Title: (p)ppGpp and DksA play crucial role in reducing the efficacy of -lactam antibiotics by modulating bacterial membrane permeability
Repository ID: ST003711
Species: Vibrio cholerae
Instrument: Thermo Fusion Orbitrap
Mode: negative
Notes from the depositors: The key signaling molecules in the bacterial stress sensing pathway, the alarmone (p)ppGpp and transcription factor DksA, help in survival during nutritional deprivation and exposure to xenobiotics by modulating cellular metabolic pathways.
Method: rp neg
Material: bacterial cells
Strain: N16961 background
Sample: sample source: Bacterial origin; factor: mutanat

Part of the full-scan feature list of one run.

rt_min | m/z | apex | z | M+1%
13.17 | 259.0227 | 5.9e3 | - | -
13.17 | 204.9934 | 3.9e3 | - | -
13.17 | 146.9325 | 2.6e3 | - | -
13.20 | 383.0524 | 4.9e3 | - | -
13.20 | 203.8863 | 3.5e3 | - | -
13.20 | 112.0039 | 3.4e3 | - | -
13.20 | 212.9292 | 3.3e3 | - | -
13.23 | 134.0471 | 3.0e4 | - | -
13.23 | 364.9353 | 4.9e3 | - | -
13.23 | 354.9456 | 4.3e3 | - | -
13.23 | 338.9165 | 4.0e3 | - | -
13.23 | 124.0402 | 3.8e3 | - | -
13.23 | 547.8573 | 3.7e3 | - | -
13.26 | 194.8557 | 4.7e3 | - | -
13.26 | 596.6671 | 4.0e3 | - | -
13.26 | 150.9468 | 3.4e3 | - | -
13.26 | 146.0457 | 2.6e3 | - | -
13.29 | 180.8996 | 3.7e4 | - | -
13.29 | 326.9035 | 3.6e4 | - | -
13.29 | 197.8898 | 3.5e4 | - | -
13.29 | 394.8910 | 3.1e4 | - | -
13.29 | 241.8991 | 2.7e4 | - | -
13.29 | 216.8771 | 2.7e4 | - | -
13.29 | 102.9486 | 2.6e4 | - | -
13.29 | 136.8630 | 2.2e4 | - | -
13.29 | 191.8551 | 2.0e4 | - | -
13.29 | 170.8707 | 2.0e4 | - | -
13.29 | 163.9287 | 1.6e4 | - | -
13.29 | 141.8680 | 1.6e4 | - | -
13.29 | 153.8998 | 1.5e4 | - | -
13.29 | 320.8866 | 1.5e4 | - | -
13.29 | 275.9061 | 1.5e4 | - | -
13.29 | 136.9097 | 1.4e4 | - | -
13.29 | 188.9331 | 1.4e4 | - | -
13.29 | 144.9432 | 1.3e4 | - | -
13.29 | 182.8966 | 1.2e4 | - | -
13.29 | 172.8678 | 1.1e4 | - | -
13.29 | 343.8937 | 1.0e4 | - | -
13.29 | 126.8808 | 1.0e4 | - | -
13.29 | 143.8650 | 1.0e4 | - | -
13.29 | 524.6268 | 1.0e4 | - | -
13.29 | 316.8747 | 9.7e3 | - | -
13.29 | 199.8870 | 7.8e3 | - | -
13.29 | 123.9463 | 4.7e3 | - | -
13.29 | 262.9117 | 4.4e3 | - | -
13.32 | 91.0143 | 1.5e4 | - | -
13.32 | 90.9929 | 1.4e4 | - | -
13.32 | 222.9847 | 4.1e3 | - | -
13.32 | 314.9529 | 2.9e3 | - | -
13.32 | 147.9700 | 2.9e3 | - | -
13.32 | 130.9574 | 2.7e3 | - | -
13.32 | 364.8961 | 2.7e3 | - | -
13.35 | 228.9635 | 3.7e3 | - | -
13.35 | 321.9044 | 3.4e3 | - | -
13.35 | 181.9376 | 3.2e3 | - | -
13.35 | 378.8967 | 3.1e3 | - | -
13.35 | 113.0003 | 3.0e3 | - | -
13.38 | 229.9373 | 4.1e3 | - | -
13.38 | 85.0293 | 3.9e3 | - | -
13.38 | 169.0869 | 3.8e3 | - | -
13.38 | 286.9189 | 3.5e3 | - | -
13.38 | 140.0352 | 3.4e3 | - | -
13.41 | 196.9439 | 1.4e4 | - | -
13.41 | 217.8502 | 4.8e3 | - | -
13.41 | 186.9339 | 3.6e3 | - | -
13.41 | 91.0552 | 2.5e3 | - | -
13.44 | 101.0242 | 3.4e4 | - | -
13.44 | 511.8531 | 4.0e3 | - | -
13.44 | 436.8775 | 3.6e3 | - | -
13.44 | 159.9863 | 3.5e3 | - | -
13.47 | 110.9851 | 4.7e3 | - | -
13.47 | 257.9190 | 4.6e3 | - | -
13.47 | 113.9260 | 3.4e3 | - | -
13.47 | 588.8981 | 3.3e3 | - | -
13.47 | 453.8677 | 3.2e3 | - | -
13.47 | 151.0399 | 3.1e3 | - | -
13.47 | 317.9515 | 2.8e3 | - | -
13.50 | 410.9353 | 4.2e3 | - | -
13.53 | 237.9078 | 3.4e3 | - | -
13.53 | 240.9531 | 3.2e3 | - | -
13.53 | 325.9064 | 3.1e3 | - | -
13.56 | 159.8785 | 4.3e3 | - | -
13.56 | 177.0403 | 4.2e3 | - | -
13.56 | 418.8892 | 2.8e3 | - | -
13.59 | 102.0195 | 2.6e4 | - | -
13.59 | 136.8628 | 6.2e3 | - | -
13.59 | 354.9455 | 4.3e3 | - | -
13.59 | 357.8731 | 3.4e3 | - | -
13.62 | 285.9431 | 3.4e3 | - | -
13.62 | 530.8670 | 3.3e3 | - | -
13.62 | 147.9700 | 2.4e3 | - | -
13.65 | 535.5864 | 5.6e3 | - | -
13.65 | 244.9856 | 4.0e3 | - | -
13.65 | 143.1076 | 2.8e3 | - | -
13.68 | 220.8452 | 4.1e3 | - | -
13.68 | 416.8470 | 3.9e3 | - | -
13.68 | 126.8808 | 3.0e3 | - | -
13.71 | 238.9571 | 4.0e3 | - | -
13.71 | 232.9351 | 3.6e3 | - | -
13.74 | 114.9896 | 7.4e3 | - | -
13.74 | 433.8368 | 4.2e3 | - | -
13.74 | 160.8926 | 3.8e3 | - | -
13.74 | 424.8183 | 3.1e3 | - | -
13.74 | 208.9414 | 2.8e3 | - | -
13.74 | 179.0560 | 2.8e3 | - | -
13.74 | 234.8559 | 2.8e3 | - | -
13.77 | 617.2264 | 3.6e3 | - | -
13.77 | 177.8447 | 3.0e3 | - | -
13.79 | 181.9767 | 3.6e3 | - | -
13.82 | 91.0141 | 1.7e4 | - | -
13.82 | 426.0225 | 3.8e3 | - | -
13.82 | 113.0001 | 2.9e3 | - | -
13.85 | 134.0471 | 3.0e4 | - | -
